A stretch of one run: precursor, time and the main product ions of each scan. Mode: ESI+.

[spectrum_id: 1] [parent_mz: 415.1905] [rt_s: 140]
Peak	Product m/z	rel. int.
1	84.0129	0.17
2	86.0285	0.33
3	110.0328	0.17
4	175.0651	1.00
5	176.0671	0.16
6	178.0649	0.44
7	197.0727	0.39
8	288.1228	0.19
9	397.1783	0.56
10	398.1819	0.15

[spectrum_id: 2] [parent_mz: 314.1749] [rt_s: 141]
Peak	Product m/z	rel. int.
1	102.0619	0.31
2	108.0158	0.18
3	136.0131	0.11
4	136.0364	0.11
5	137.0820	0.51
6	178.0650	1.00
7	179.0689	0.09
8	213.0736	0.10
9	230.0750	0.11
10	314.1722	0.13

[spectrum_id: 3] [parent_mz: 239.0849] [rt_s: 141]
Peak	Product m/z	rel. int.
1	84.0126	1.00
2	107.0560	0.14
3	108.0155	0.20
4	110.0314	0.78
5	120.0531	0.39
6	130.0243	0.18
7	176.0499	0.23
8	222.0591	0.39
9	237.0954	0.14
10	237.1431	0.34

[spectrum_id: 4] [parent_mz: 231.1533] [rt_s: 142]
Peak	Product m/z	rel. int.
1	70.0309	0.10
2	88.0807	0.11
3	98.0302	1.00
4	99.0139	0.09
5	107.0558	0.09
6	138.0114	0.09
7	144.0406	0.54
8	184.0208	0.08
9	214.1249	0.63
10	215.1287	0.09

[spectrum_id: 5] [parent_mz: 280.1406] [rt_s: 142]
Peak	Product m/z	rel. int.
1	84.9963	0.93
2	91.0238	0.28
3	103.0250	0.06
4	120.0538	1.00
5	121.0552	0.07
6	144.0786	0.21
7	172.0530	0.08
8	190.0624	0.06
9	221.1467	0.08
10	280.1401	0.24

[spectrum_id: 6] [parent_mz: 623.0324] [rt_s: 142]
Peak	Product m/z	rel. int.
1	393.9612	0.15
2	413.9696	0.09
3	415.9653	0.13
4	455.9812	0.16
5	475.9888	0.18
6	477.9857	0.32
7	540.0038	0.78
8	541.0087	0.12
9	558.0139	0.24
10	623.0313	1.00

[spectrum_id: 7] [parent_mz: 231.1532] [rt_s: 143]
Peak	Product m/z	rel. int.
1	70.0315	0.09
2	87.9900	0.07
3	88.0811	0.11
4	98.0300	1.00
5	99.0138	0.14
6	138.0111	0.14
7	144.0411	0.60
8	166.0090	0.09
9	184.0219	0.19
10	214.1255	0.71

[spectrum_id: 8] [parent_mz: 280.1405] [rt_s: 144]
Peak	Product m/z	rel. int.
1	84.9967	1.00
2	91.0228	0.28
3	103.0261	0.09
4	120.0532	0.88
5	121.0573	0.06
6	129.0489	0.06
7	144.0769	0.19
8	185.0774	0.06
9	221.0642	0.14
10	280.1398	0.23

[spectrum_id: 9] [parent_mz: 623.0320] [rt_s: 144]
Peak	Product m/z	rel. int.
1	331.9423	0.09
2	393.9616	0.19
3	413.9712	0.12
4	415.9647	0.09
5	455.9851	0.16
6	475.9888	0.17
7	477.9843	0.29
8	540.0032	0.80
9	558.0147	0.27
10	623.0306	1.00

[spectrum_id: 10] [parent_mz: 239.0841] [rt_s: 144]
Peak	Product m/z	rel. int.
1	84.0130	0.62
2	91.0250	0.17
3	105.0398	0.25
4	110.0315	1.00
5	120.0530	0.19
6	123.0629	0.23
7	164.0503	0.16
8	171.9810	0.16
9	222.0592	0.27
10	237.1441	0.48

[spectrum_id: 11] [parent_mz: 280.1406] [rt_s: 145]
Peak	Product m/z	rel. int.
1	84.9966	1.00
2	86.0015	0.06
3	91.0238	0.26
4	103.0251	0.07
5	120.0534	0.85
6	121.0560	0.06
7	144.0771	0.12
8	146.0351	0.05
9	221.0633	0.08
10	280.1395	0.24

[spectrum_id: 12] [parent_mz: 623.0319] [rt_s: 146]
Peak	Product m/z	rel. int.
1	393.9611	0.14
2	413.9695	0.08
3	415.9660	0.10
4	455.9810	0.13
5	475.9873	0.17
6	477.9835	0.32
7	540.0034	0.79
8	541.0055	0.08
9	558.0143	0.30
10	623.0315	1.00

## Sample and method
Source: Chlorophyllum brunneum
Mass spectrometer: impact HD
Study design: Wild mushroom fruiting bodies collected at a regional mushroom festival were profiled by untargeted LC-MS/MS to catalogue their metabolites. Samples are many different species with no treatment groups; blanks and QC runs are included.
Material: mushroom fruiting body tissue
Extract: methanol
Setting: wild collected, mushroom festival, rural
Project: Mount Pisgah Mushrooms 2019 Samples
